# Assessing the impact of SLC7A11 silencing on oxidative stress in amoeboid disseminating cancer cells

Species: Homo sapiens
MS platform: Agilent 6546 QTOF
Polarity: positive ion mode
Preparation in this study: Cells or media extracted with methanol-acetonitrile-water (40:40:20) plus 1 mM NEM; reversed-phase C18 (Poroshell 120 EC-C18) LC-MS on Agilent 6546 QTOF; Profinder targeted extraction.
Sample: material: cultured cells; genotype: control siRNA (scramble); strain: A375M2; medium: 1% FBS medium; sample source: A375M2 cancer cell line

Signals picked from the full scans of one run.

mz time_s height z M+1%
555.437 6 1.5e4 - -
355.280 10 2.6e4 1 29
226.950 10 1.3e4 - -
457.348 10 9.4e3 - -
537.393 11 1.0e6 1 34
399.306 11 5.8e4 - -
929.221 11 2.8e4 - -
930.222 11 2.7e4 1 77
685.433 11 1.5e4 1 42
741.417 11 1.0e4 - -
570.386 11 1.0e4 1 36
352.338 11 8.2e3 - -
733.541 11 6.8e3 1 48
590.453 12 8.4e4 1 41
576.463 12 6.8e4 1 38
604.494 12 5.1e4 1 34
532.435 12 3.9e4 1 38
1053.799 12 3.9e4 1 38
515.411 12 1.6e4 - -
305.155 12 1.3e4 - -
967.288 12 1.1e4 1 63
349.181 12 1.1e4 - -
481.260 12 1.0e4 1 36
570.456 12 1.0e4 - -
966.287 12 9.5e3 - -
614.481 12 8.2e3 - -
569.312 12 8.0e3 - -
613.338 12 7.8e3 - -
525.284 12 7.8e3 - -
589.458 12 7.4e3 - -
924.261 12 7.0e3 - -
118.086 13 4.7e4 - -
101.107 13 2.0e4 - -
288.921 13 2.0e4 - -
220.933 13 1.3e4 - -
393.207 13 1.2e4 - -
104.106 13 1.2e4 - -
437.234 13 1.1e4 - -
217.103 13 9.7e3 - -
418.878 13 9.0e3 - -
946.193 13 7.2e3 - -
701.389 13 7.0e3 - -
282.904 14 2.3e4 - -
350.890 14 1.7e4 - -
261.129 14 1.3e4 - -
266.926 14 8.0e3 - -
339.372 15 3.7e4 1 27
344.874 15 3.2e4 - -
474.831 15 1.7e4 - -
328.896 15 1.7e4 - -
458.854 15 1.6e4 - -
198.939 16 8.4e4 1 12
140.917 16 4.5e4 - -
143.996 16 3.5e4 - -
110.008 16 3.0e4 - -
128.019 16 2.1e4 1 17
162.973 16 1.9e4 - -
218.909 16 1.0e4 - -
215.920 16 8.3e3 - -
125.986 16 8.3e3 - -
182.962 16 8.2e3 - -
355.367 16 7.2e3 - -
170.927 16 6.9e3 - -
140.001 17 2.0e4 - -
186.007 17 2.0e4 - -
136.930 18 2.3e4 - -
174.877 18 1.5e4 - -
134.099 18 8.5e3 - -
168.912 19 7.9e3 - -
126.127 21 3.5e4 1 9
160.180 21 2.3e4 - -
143.153 23 9.3e3 - -
298.869 24 4.0e4 - -
117.931 24 3.0e4 - -
126.936 24 2.8e4 - -
120.936 24 2.0e4 - -
282.892 24 1.4e4 - -
252.864 24 1.3e4 - -
320.851 24 8.5e3 - -
218.888 25 9.6e3 - -
255.943 25 8.6e3 - -
304.886 25 6.9e3 - -
102.925 26 4.6e4 - -
236.899 26 4.3e4 - -
116.941 26 3.7e4 - -
450.808 26 1.2e4 - -
118.927 26 9.6e3 - -
118.947 27 1.2e4 - -
233.890 27 9.8e3 - -
214.917 28 2.1e5 - -
118.920 29 1.0e5 - -
124.086 29 3.2e4 1 8
626.767 29 9.2e3 - -
428.827 30 3.8e4 1 5
196.916 31 1.7e4 - -
434.843 31 1.5e4 - -
802.732 32 8.9e3 - -
118.086 32 7.7e3 - -
604.790 33 1.6e4 - -
410.817 33 1.1e4 - -
